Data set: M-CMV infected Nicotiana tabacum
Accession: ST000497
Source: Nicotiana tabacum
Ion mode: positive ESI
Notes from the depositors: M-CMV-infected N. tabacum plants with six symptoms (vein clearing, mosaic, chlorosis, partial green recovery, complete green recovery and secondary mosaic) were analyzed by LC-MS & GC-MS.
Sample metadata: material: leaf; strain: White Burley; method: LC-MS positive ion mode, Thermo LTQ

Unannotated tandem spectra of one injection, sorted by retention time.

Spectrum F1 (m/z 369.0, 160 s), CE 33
(110.0, 5)
(166.9, 2)
(184.2, 4)
(185.1, 100)

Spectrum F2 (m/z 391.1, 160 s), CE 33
(207.0, 100)

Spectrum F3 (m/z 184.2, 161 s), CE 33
(109.1, 16)
(110.0, 100)
(139.0, 2)
(157.1, 2)
(166.1, 7)
(167.0, 35)

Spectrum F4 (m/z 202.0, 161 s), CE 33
(102.0, 3)
(111.0, 4)
(112.8, 3)
(127.1, 3)
(140.9, 3)
(145.0, 4)
(147.1, 2)
(155.0, 7)
(156.0, 13)
(157.0, 3)
(159.1, 7)
(165.3, 4)
(166.1, 11)
(167.0, 18)
(169.0, 22)
(170.1, 6)
(172.2, 3)
(173.2, 7)
(174.2, 6)
(183.0, 53)
(184.2, 100)
(185.1, 89)

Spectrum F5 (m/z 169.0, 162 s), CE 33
(136.9, 1)
(141.1, 3)
(150.0, 29)
(151.0, 100)
(152.0, 3)

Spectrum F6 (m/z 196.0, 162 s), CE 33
(149.1, 1)
(162.9, 12)
(163.8, 100)
(177.0, 5)
(178.0, 5)
(179.0, 4)
(181.1, 1)
(181.8, 4)

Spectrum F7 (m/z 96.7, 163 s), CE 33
(95.9, 79)
(96.9, 100)

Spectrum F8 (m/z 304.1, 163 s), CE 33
(110.9, 2)
(172.1, 1)
(198.5, 2)
(199.2, 16)
(271.2, 2)
(272.1, 1)
(285.4, 4)
(286.0, 4)
(286.8, 100)
(288.1, 1)

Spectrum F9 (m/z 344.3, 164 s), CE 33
(327.3, 100)

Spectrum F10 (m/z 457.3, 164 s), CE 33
(203.1, 4)
(221.1, 10)
(222.2, 1)
(259.1, 16)
(260.1, 1)
(277.3, 5)
(295.2, 100)
(296.3, 12)
(429.4, 7)
(430.5, 1)

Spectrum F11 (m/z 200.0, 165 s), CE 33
(154.0, 100)
(182.3, 2)
(183.0, 9)

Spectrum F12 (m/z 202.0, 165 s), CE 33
(154.1, 7)
(155.1, 36)
(155.9, 100)
(184.1, 4)
(185.0, 12)

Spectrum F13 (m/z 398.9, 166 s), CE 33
(154.0, 16)
(183.1, 1)
(199.9, 100)
(286.2, 1)

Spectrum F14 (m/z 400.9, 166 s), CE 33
(154.0, 12)
(154.9, 9)
(156.0, 2)
(200.0, 100)
(201.1, 88)
(202.1, 12)
(288.3, 1)
(302.1, 2)

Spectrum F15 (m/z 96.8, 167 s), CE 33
(96.0, 19)
(96.9, 100)

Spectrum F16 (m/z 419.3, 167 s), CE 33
(317.2, 100)
(318.3, 10)

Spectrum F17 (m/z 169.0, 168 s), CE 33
(122.0, 3)
(122.9, 3)
(136.9, 5)
(140.0, 2)
(141.1, 9)
(150.1, 49)
(151.1, 100)
(152.0, 41)

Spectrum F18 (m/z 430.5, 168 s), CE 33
(159.0, 7)
(176.1, 2)
(216.1, 100)
(217.2, 8)
(242.2, 2)
(267.2, 13)
(268.3, 2)
(269.3, 1)
(298.2, 4)

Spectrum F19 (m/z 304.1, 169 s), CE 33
(110.9, 2)
(198.9, 26)
(271.1, 2)
(272.2, 2)
(285.1, 3)
(286.3, 22)
(286.9, 100)

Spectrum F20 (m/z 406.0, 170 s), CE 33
(173.2, 2)
(175.2, 30)
(198.0, 5)
(209.1, 6)
(226.9, 9)
(244.1, 100)
(245.2, 11)
(259.3, 2)
(318.3, 5)
(319.1, 2)
(324.1, 2)
(353.2, 5)
(359.3, 2)
(361.7, 2)
(370.1, 2)
(374.2, 48)
(375.3, 10)
(376.6, 2)
(386.6, 4)
(387.3, 12)
(388.3, 10)
(389.1, 4)

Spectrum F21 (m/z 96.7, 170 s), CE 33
(95.9, 70)
(96.8, 100)

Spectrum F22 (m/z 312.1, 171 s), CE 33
(132.9, 1)
(145.0, 2)
(163.0, 6)
(259.0, 2)
(293.4, 2)
(294.9, 100)

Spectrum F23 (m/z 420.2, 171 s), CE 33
(127.0, 3)
(133.0, 4)
(145.1, 12)
(157.1, 4)
(163.0, 7)
(187.1, 5)
(199.1, 4)
(205.2, 11)
(217.0, 15)
(222.9, 6)
(235.0, 5)
(241.0, 13)
(253.1, 18)
(258.6, 11)
(259.2, 32)
(270.3, 4)
(271.0, 19)
(276.9, 17)
(288.1, 5)
(295.0, 100)
(384.9, 3)
(402.8, 3)

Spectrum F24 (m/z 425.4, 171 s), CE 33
(245.2, 1)
(275.1, 5)
(293.1, 100)
(294.3, 13)
(317.1, 3)
(333.3, 2)
(342.9, 1)
(345.1, 1)
(406.4, 2)
(407.3, 2)

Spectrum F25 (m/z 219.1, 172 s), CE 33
(72.0, 1)
(131.0, 1)
(182.9, 4)
(200.2, 1)
(202.1, 100)
(203.1, 4)

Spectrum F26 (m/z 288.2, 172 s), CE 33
(97.0, 1)
(145.1, 1)
(149.0, 1)
(157.1, 1)
(161.0, 8)
(171.1, 2)
(174.9, 1)
(180.2, 8)
(189.2, 1)
(199.1, 1)
(217.0, 8)
(235.0, 17)
(252.3, 10)
(252.9, 83)
(269.6, 4)
(270.9, 100)

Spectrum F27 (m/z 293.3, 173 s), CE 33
(83.9, 30)
(144.1, 75)
(163.0, 11)
(176.0, 12)
(184.1, 15)
(185.0, 30)
(217.1, 11)
(231.0, 17)
(238.8, 17)
(247.0, 12)
(248.5, 47)
(250.5, 15)
(254.3, 13)
(256.7, 13)
(257.4, 18)
(259.9, 12)
(261.0, 21)
(267.2, 26)
(274.2, 96)
(275.2, 100)
(276.2, 32)
(283.4, 40)

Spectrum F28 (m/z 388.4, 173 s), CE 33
(371.3, 100)

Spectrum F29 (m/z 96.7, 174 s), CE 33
(69.0, 1)
(96.9, 100)

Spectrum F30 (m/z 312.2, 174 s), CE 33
(145.0, 2)
(163.0, 8)
(259.0, 2)
(293.4, 1)
(294.9, 100)

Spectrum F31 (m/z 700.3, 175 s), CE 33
(204.8, 6)
(235.0, 100)
(239.1, 2)
(263.3, 2)
(271.2, 6)
(291.2, 10)
(323.3, 23)
(325.3, 3)
(341.3, 85)
(358.4, 3)
(359.0, 9)
(519.5, 7)
(520.4, 13)
(521.7, 2)
(538.3, 5)
(578.2, 3)
(655.3, 2)
(667.6, 3)
(668.5, 3)
(673.6, 2)
(681.4, 5)
(682.4, 3)

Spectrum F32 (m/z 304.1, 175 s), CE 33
(111.0, 2)
(199.1, 19)
(285.3, 4)
(286.9, 100)

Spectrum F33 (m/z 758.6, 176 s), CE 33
(682.5, 2)
(708.5, 2)
(726.6, 100)
(740.0, 1)
(740.7, 6)

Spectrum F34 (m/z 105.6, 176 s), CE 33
(59.9, 3)
(72.8, 16)
(76.9, 2)
(87.0, 5)
(87.9, 8)
(88.9, 12)
(105.9, 100)

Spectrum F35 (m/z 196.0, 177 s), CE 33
(162.9, 13)
(163.8, 100)
(166.9, 1)
(177.1, 6)
(178.1, 5)
(179.1, 3)
(181.4, 2)
(182.0, 3)

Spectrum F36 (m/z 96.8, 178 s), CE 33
(69.0, 1)
(96.8, 100)

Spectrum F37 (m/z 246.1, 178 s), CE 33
(198.1, 2)
(199.2, 12)
(200.1, 100)
(201.1, 5)
(227.9, 2)
(229.0, 11)

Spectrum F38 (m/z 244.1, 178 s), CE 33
(198.0, 100)
(199.1, 6)
(226.9, 10)

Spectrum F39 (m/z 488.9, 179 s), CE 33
(197.9, 20)
(199.1, 3)
(200.0, 16)
(227.1, 1)
(244.1, 100)
(245.2, 18)
(246.0, 78)

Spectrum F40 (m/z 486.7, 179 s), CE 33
(163.0, 5)
(198.0, 17)
(200.0, 2)
(227.1, 1)
(244.1, 100)
(246.0, 7)
(313.3, 9)
(324.4, 2)
(325.4, 2)
(354.3, 2)
(355.3, 3)
(404.5, 5)
(405.5, 2)
(406.4, 3)
(463.7, 2)
(467.6, 3)
(468.4, 4)
(469.3, 3)
(470.0, 2)
(470.7, 4)
(476.4, 2)
(477.0, 5)

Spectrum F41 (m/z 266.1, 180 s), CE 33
(163.1, 17)
(164.2, 22)
(190.1, 19)
(195.1, 21)
(203.9, 50)
(205.1, 29)
(209.1, 12)
(210.3, 11)
(219.4, 34)
(220.2, 11)
(221.0, 12)
(224.1, 17)
(233.2, 14)
(234.1, 100)
(236.1, 24)
(237.1, 29)
(238.2, 18)
(239.2, 25)
(247.2, 94)
(248.2, 64)
(249.2, 49)
(251.0, 72)

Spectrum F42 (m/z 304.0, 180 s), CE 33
(111.0, 3)
(199.2, 24)
(244.1, 3)
(267.2, 9)
(268.2, 3)
(269.1, 1)
(271.5, 1)
(272.2, 1)
(275.6, 1)
(276.2, 1)
(285.1, 12)
(286.4, 48)
(287.1, 100)

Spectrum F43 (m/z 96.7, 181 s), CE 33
(68.9, 1)
(96.8, 100)

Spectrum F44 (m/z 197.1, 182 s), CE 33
(150.0, 6)
(151.1, 6)
(163.8, 4)
(178.0, 100)
(178.9, 96)

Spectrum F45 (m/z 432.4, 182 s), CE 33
(144.0, 2)
(162.0, 2)
(174.1, 2)
(198.1, 5)
(216.1, 9)
(217.2, 1)
(234.1, 57)
(235.2, 4)
(252.1, 49)
(253.1, 3)
(269.4, 10)
(270.1, 42)
(271.2, 2)
(396.2, 4)
(413.5, 2)
(414.4, 11)
(415.3, 100)
(416.2, 3)

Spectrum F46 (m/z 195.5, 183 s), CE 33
(150.1, 8)
(162.9, 3)
(163.9, 10)
(177.2, 13)
(178.1, 100)

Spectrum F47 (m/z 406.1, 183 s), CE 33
(133.2, 1)
(151.0, 4)
(167.1, 4)
(173.2, 2)
(191.1, 3)
(209.1, 100)
(227.1, 34)
(244.1, 1)
(371.2, 1)
(374.2, 16)
(375.2, 2)
(388.4, 2)
(389.1, 6)

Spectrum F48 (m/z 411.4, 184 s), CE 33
(175.2, 9)
(185.0, 10)
(201.1, 33)
(202.9, 100)
(231.2, 17)
(249.1, 76)
(250.3, 12)
(288.2, 13)
(291.2, 11)
(322.0, 8)
(327.3, 53)
(328.3, 19)
(351.3, 24)
(353.4, 12)
(355.4, 100)
(356.4, 12)
(378.2, 9)
(392.5, 11)
(393.4, 76)
(394.4, 16)
(401.2, 9)
(402.5, 12)

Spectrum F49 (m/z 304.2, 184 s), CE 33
(111.0, 2)
(199.1, 18)
(285.2, 4)
(285.9, 1)
(286.8, 100)

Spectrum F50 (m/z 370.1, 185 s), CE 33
(159.2, 4)
(176.9, 16)
(317.3, 1)
(335.2, 100)
(351.7, 3)
(352.9, 46)

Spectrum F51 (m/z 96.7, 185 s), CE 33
(95.9, 63)
(96.9, 100)

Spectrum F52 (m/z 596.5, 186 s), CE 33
(358.3, 1)
(520.5, 6)
(546.5, 2)
(564.4, 100)
(578.4, 12)

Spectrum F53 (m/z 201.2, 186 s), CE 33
(71.9, 3)
(153.9, 2)
(183.1, 3)
(184.1, 100)
(185.1, 2)

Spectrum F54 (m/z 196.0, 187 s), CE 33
(133.0, 1)
(149.0, 2)
(150.2, 1)
(163.1, 19)
(163.9, 100)
(177.0, 7)
(178.0, 7)
(179.0, 4)
(181.1, 1)
(181.8, 5)

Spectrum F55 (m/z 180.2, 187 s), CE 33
(122.9, 3)
(132.0, 10)
(132.9, 62)
(134.0, 66)
(135.0, 13)
(135.9, 1)
(137.1, 2)
(145.0, 3)
(147.1, 2)
(148.1, 5)
(149.1, 1)
(151.1, 6)
(152.1, 2)
(160.2, 1)
(161.0, 9)
(161.9, 12)
(163.1, 100)
(180.1, 2)

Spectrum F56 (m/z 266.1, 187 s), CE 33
(231.1, 100)
(248.7, 5)

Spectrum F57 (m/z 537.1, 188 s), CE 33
(279.3, 2)
(281.1, 13)
(282.3, 2)
(298.8, 5)
(301.3, 5)
(327.3, 3)
(343.2, 37)
(357.2, 10)
(375.1, 56)
(446.4, 1)
(455.2, 3)
(456.2, 1)
(487.2, 1)
(492.4, 2)
(500.3, 1)
(502.6, 1)
(503.2, 9)
(504.2, 8)
(505.4, 9)
(518.8, 15)
(519.4, 100)
(521.4, 3)

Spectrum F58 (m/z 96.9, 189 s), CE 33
(68.9, 1)
(97.0, 100)

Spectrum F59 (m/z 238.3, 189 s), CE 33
(95.2, 2)
(95.8, 36)
(96.9, 2)
(108.0, 4)
(109.0, 2)
(109.9, 39)
(111.1, 2)
(122.1, 2)
(159.1, 2)
(163.1, 4)
(175.2, 2)
(191.4, 2)
(192.1, 9)
(193.1, 2)
(202.2, 6)
(203.2, 4)
(205.0, 2)
(207.1, 2)
(210.1, 2)
(219.4, 12)
(220.2, 100)
(221.3, 21)

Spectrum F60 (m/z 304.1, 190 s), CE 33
(111.0, 2)
(199.0, 18)
(271.1, 1)
(285.3, 3)
(286.1, 6)
(286.8, 100)

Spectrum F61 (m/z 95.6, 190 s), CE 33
(95.0, 100)
(95.9, 100)

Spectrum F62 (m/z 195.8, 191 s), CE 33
(149.1, 2)
(163.0, 14)
(163.9, 100)
(167.1, 1)
(177.1, 6)
(178.1, 4)
(179.1, 2)
(181.7, 6)

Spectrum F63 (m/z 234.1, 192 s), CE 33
(217.1, 100)
